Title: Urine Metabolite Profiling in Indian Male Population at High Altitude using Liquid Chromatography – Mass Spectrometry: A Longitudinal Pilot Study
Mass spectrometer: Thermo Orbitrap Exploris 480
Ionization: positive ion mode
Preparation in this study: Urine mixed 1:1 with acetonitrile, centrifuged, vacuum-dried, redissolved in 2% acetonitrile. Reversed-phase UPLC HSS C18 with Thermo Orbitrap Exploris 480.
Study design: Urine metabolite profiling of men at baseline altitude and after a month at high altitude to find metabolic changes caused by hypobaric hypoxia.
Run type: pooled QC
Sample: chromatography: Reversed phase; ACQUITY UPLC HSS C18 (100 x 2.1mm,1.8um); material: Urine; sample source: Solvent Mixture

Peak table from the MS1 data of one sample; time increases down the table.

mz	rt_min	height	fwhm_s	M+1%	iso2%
164.038	7.51	5.5e6	5	-	-
364.249	7.51	5.3e6	6	-	-
306.174	7.51	4.7e6	4	-	-
284.186	7.51	4.3e6	4	-	-
256.191	7.51	3.8e6	5	-	-
536.344	7.51	3.4e6	8	-	-
528.264	7.51	2.3e6	7	-	-
544.276	7.51	2.1e6	3	-	-
231.138	7.51	1.9e6	12	-	-
506.297	7.53	1.8e7	11	26	-
346.213	7.53	1.3e7	4	-	-
445.244	7.53	9.3e6	9	-	-
509.287	7.53	4.6e6	4	40	-
327.217	7.53	3.9e6	11	-	-
325.274	7.53	3.5e6	7	-	-
427.233	7.53	3.3e6	10	-	-
368.244	7.53	2.4e6	4	-	-
302.143	7.53	2.1e6	6	-	-
520.312	7.53	2.1e6	10	-	-
511.253	7.53	2.1e6	18	-	-
527.297	7.54	1.5e7	5	25	-
534.328	7.54	8.3e6	5	31	-
396.185	7.54	4.0e6	7	-	-
393.185	7.54	3.8e6	4	-	-
584.344	7.54	3.3e6	5	-	-
412.307	7.54	3.1e6	7	-	-
355.249	7.54	2.0e6	42	-	-
467.153	7.56	1.2e7	5	20	-
928.455	7.56	8.9e6	4	56	-
210.121	7.56	8.2e6	5	-	-
344.226	7.56	6.6e6	4	24	-
199.148	7.56	6.5e6	5	-	-
950.548	7.56	4.6e6	5	57	-
906.361	7.56	2.6e6	5	52	-
228.160	7.56	2.5e6	7	-	-
175.148	7.56	2.3e6	9	-	-
276.200	7.58	1.6e7	4	-	-
542.272	7.58	7.1e6	4	-	-
368.190	7.58	6.7e6	4	-	-
489.245	7.58	5.8e6	5	-	-
430.317	7.58	5.3e6	4	-	-
993.554	7.58	4.7e6	4	61	-
482.239	7.58	3.7e6	4	-	-
306.207	7.58	3.4e6	4	-	-
452.250	7.59	1.4e7	6	24	-
474.271	7.59	7.6e6	7	22	-
532.313	7.59	7.2e6	8	26	-
407.280	7.59	5.2e6	5	-	-
318.228	7.59	4.9e6	7	-	-
263.201	7.59	4.2e6	6	-	-
514.265	7.59	3.5e6	5	-	-
326.233	7.59	3.2e6	5	-	-
558.330	7.59	3.0e6	4	-	-
320.190	7.59	2.6e6	4	-	-
515.286	7.59	2.1e6	13	-	-
389.269	7.59	2.0e6	4	-	-
372.275	7.59	2.0e6	13	-	-
427.161	7.61	1.5e7	5	26	-
215.143	7.61	1.4e7	5	19	-
448.255	7.61	1.1e7	5	24	-
408.224	7.61	9.2e6	5	-	-
409.150	7.61	4.9e6	5	-	-
255.196	7.61	4.3e6	5	-	-
402.195	7.61	4.1e6	4	-	-
337.238	7.61	4.0e6	39	-	-
471.260	7.61	3.7e6	5	-	-
288.160	7.61	3.1e6	3	-	-
431.228	7.61	2.6e6	4	-	-
490.265	7.61	2.2e6	23	-	-
418.167	7.61	2.1e6	5	-	-
427.197	7.61	2.0e6	6	-	-
571.323	7.63	1.8e7	4	29	-
528.318	7.63	1.1e7	4	32	-
414.286	7.63	3.7e6	4	-	-
609.364	7.63	3.6e6	9	32	-
511.291	7.63	3.3e6	4	-	-
669.396	7.63	2.2e6	9	57	-
360.185	7.63	2.1e6	7	-	-
346.259	7.64	1.4e7	6	-	-
476.250	7.64	7.3e6	13	24	32
626.391	7.64	6.6e6	6	39	-
474.217	7.64	3.8e6	5	-	-
303.232	7.64	2.2e6	8	-	-
432.312	7.66	1.6e7	5	30	-
430.244	7.66	1.3e7	6	21	-
344.190	7.66	9.7e6	5	-	-
321.243	7.66	9.2e6	6	22	-
531.311	7.66	7.5e6	5	-	-
325.213	7.66	7.4e6	5	24	-
298.202	7.66	7.4e6	5	-	-
435.200	7.66	4.3e6	5	-	-
382.260	7.66	4.3e6	5	-	-
482.297	7.66	4.1e6	5	-	-
414.301	7.66	3.7e6	4	-	-
339.254	7.66	3.7e6	8	-	-
366.265	7.67	1.7e7	6	21	-
433.184	7.67	1.5e7	4	19	-
444.224	7.67	1.4e7	5	24	-
217.159	7.67	1.1e7	5	16	-
121.101	7.67	1.1e7	4	-	-
